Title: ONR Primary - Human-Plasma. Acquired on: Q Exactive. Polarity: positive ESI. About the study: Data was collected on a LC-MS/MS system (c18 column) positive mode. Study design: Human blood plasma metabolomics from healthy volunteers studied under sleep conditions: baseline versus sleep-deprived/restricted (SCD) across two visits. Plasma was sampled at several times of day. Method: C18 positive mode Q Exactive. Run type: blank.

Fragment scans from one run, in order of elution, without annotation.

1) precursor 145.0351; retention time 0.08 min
84.9597 14
97.0075 9
121.9660 12
122.0191 100

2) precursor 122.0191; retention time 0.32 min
52.9587 2
78.9970 3
84.9597 10
95.0491 3
97.0075 30
100.0243 26
118.0347 10
122.0191 100

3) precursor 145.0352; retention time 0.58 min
62.9294 4
84.9597 17
97.0076 11
102.9702 4
121.9659 12
122.0191 100

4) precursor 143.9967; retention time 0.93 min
78.9972 6
84.9597 100
97.0075 36
102.9702 25
120.0235 86
120.9808 13
121.9660 9
122.0191 58

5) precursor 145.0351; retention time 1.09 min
84.9597 14
97.0075 12
121.9659 10
122.0191 100

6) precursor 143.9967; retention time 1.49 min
78.9972 5
84.9597 100
97.0076 37
102.0128 6
102.9702 22
120.0235 91
120.9805 8
121.9661 10
122.0191 60

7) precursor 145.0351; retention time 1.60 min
84.9597 13
97.0076 12
102.9703 3
121.9660 14
122.0191 100

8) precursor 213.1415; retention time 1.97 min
88.0757 3
90.9031 13
129.0475 10
131.9297 36
131.9737 3
145.0426 19
149.9402 100
167.9511 5
172.9563 6
173.0008 9
179.0992 3
195.1308 6
213.1416 48

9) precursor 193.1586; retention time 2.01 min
58.0655 30
70.9419 15
107.0488 3
111.9682 54
129.9788 34
135.0438 95
146.9737 3
169.9905 4
193.1583 100

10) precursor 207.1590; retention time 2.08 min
84.9597 100
102.9700 21
120.9807 7
125.9860 14
143.9966 33

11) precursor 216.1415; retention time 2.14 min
80.9482 4
92.0522 24
92.9003 8
133.9266 32
151.9377 100
169.9478 4
174.9552 4
176.1460 15
188.1458 4
216.1416 83

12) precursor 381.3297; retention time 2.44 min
53.9620 5
129.0472 22
145.0427 29
315.7291 8
381.3307 100

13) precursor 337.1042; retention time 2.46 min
69.0443 2
69.0961 2
197.9890 3
203.2323 2
215.9737 2
337.1041 100

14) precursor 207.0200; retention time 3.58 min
115.9640 100
116.9720 6
133.9745 38
156.9905 4
165.9908 7
184.0012 11

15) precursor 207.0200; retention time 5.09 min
115.9641 100
116.9719 5
133.9746 44
138.9800 3
156.9907 6
165.9907 8
184.0015 12

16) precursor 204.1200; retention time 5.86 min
72.9373 9
90.9477 4
113.9636 100
122.0712 7
131.9742 52
154.9901 9
163.0977 5

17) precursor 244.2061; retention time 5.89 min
53.0102 2
74.9699 2
81.0168 2
88.0761 3
107.9665 4
129.0829 2
191.8921 3
203.1293 4
226.2170 3
232.8946 3
234.1875 3
244.2057 100

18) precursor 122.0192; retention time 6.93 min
62.9293 2
78.9973 3
84.9598 10
88.0235 2
95.0491 3
97.0076 28
99.0033 3
100.0241 2
105.8951 1
122.0191 100

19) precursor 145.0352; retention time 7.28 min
84.9598 16
97.0076 12
121.9661 11
122.0192 100

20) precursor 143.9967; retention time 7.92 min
56.9652 3
78.9971 6
84.9597 100
97.0076 31
102.0130 5
102.9702 25
120.0235 72
120.9807 11
121.0268 4
121.9660 6
122.0191 50

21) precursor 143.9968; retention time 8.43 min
60.9580 4
78.9970 5
84.9597 100
97.0075 33
98.0965 4
102.0130 6
102.9702 26
120.0235 84
120.9806 12
121.9661 7
122.0191 61

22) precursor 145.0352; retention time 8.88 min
84.9598 16
97.0075 12
102.9703 5
121.9661 11
122.0192 100

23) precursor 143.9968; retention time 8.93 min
60.9581 3
78.9972 4
84.9598 100
97.0076 34
102.0127 6
102.9702 26
120.0235 80
120.9648 3
120.9806 13
121.9662 7
122.0191 55

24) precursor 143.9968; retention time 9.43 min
78.9972 4
84.9597 100
97.0076 31
102.0129 5
102.9701 24
120.0235 84
120.9808 10
121.0274 3
121.9662 7
122.0191 59

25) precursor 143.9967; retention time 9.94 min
60.9581 16
62.9293 4
79.0180 9
84.9597 61
97.0076 37
102.0127 3
102.9702 13
120.0235 81
120.9647 7
120.9808 4
121.0271 3
121.9660 38
122.0191 100

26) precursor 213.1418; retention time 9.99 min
88.0756 5
90.9032 11
129.0478 10
131.9295 35
131.9738 3
145.0428 11
149.9402 100
167.9505 5
172.9558 4
173.0006 4
195.1307 8
197.1103 4
213.1416 32

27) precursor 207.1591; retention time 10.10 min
84.9597 100
102.9702 21
115.9636 4
120.9806 10
125.9858 14
143.9969 35
148.0870 3
162.0073 3
165.1137 11

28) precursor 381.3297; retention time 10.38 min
129.0476 9
131.0266 10
140.8177 7
145.0430 12
200.2538 6
282.1655 6
381.3295 100

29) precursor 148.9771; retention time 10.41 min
105.0335 74
107.0604 58
121.0286 100

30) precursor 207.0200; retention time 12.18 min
115.9640 100
116.9716 7
133.9745 40
156.9909 5
165.9910 6
184.0019 10

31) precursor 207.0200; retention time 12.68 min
115.9640 100
116.9722 6
133.9745 41
156.9910 4
165.9906 7
184.0016 11

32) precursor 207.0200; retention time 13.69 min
115.9640 100
116.9717 4
133.9745 36
148.0866 4
156.9906 4
165.1134 10
165.9908 6
166.0970 4
184.0016 10

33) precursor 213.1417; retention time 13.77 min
90.9032 14
129.0475 13
131.9297 42
145.0427 26
149.9404 100
167.9507 4
172.9563 4
179.0990 4
195.1310 11
197.1103 3
213.1414 56

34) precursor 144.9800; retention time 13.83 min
62.9294 22
103.9554 14
121.9660 100

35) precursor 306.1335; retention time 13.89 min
69.0701 4
83.0855 13
90.9766 100
97.1012 3
167.9936 47
306.1335 13

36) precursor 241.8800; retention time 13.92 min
57.0703 47
71.0858 27
76.9522 27
85.1012 27
119.0065 31
158.9647 100
178.9599 30
184.8891 43
231.8992 37

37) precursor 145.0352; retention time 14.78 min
62.9294 3
84.9598 12
97.0076 13
102.9702 3
121.9661 18
122.0192 100

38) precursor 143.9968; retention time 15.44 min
78.9971 4
84.9597 100
97.0076 24
102.0129 4
102.9702 26
120.0235 66
120.9807 12
121.9660 5
122.0191 49

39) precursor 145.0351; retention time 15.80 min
84.9598 17
97.0075 12
102.9703 4
121.9662 9
122.0191 100

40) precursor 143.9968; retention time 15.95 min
78.9971 4
84.9598 100
97.0076 24
102.0131 5
102.9702 25
120.0235 64
120.9808 10
121.9661 5
122.0192 48
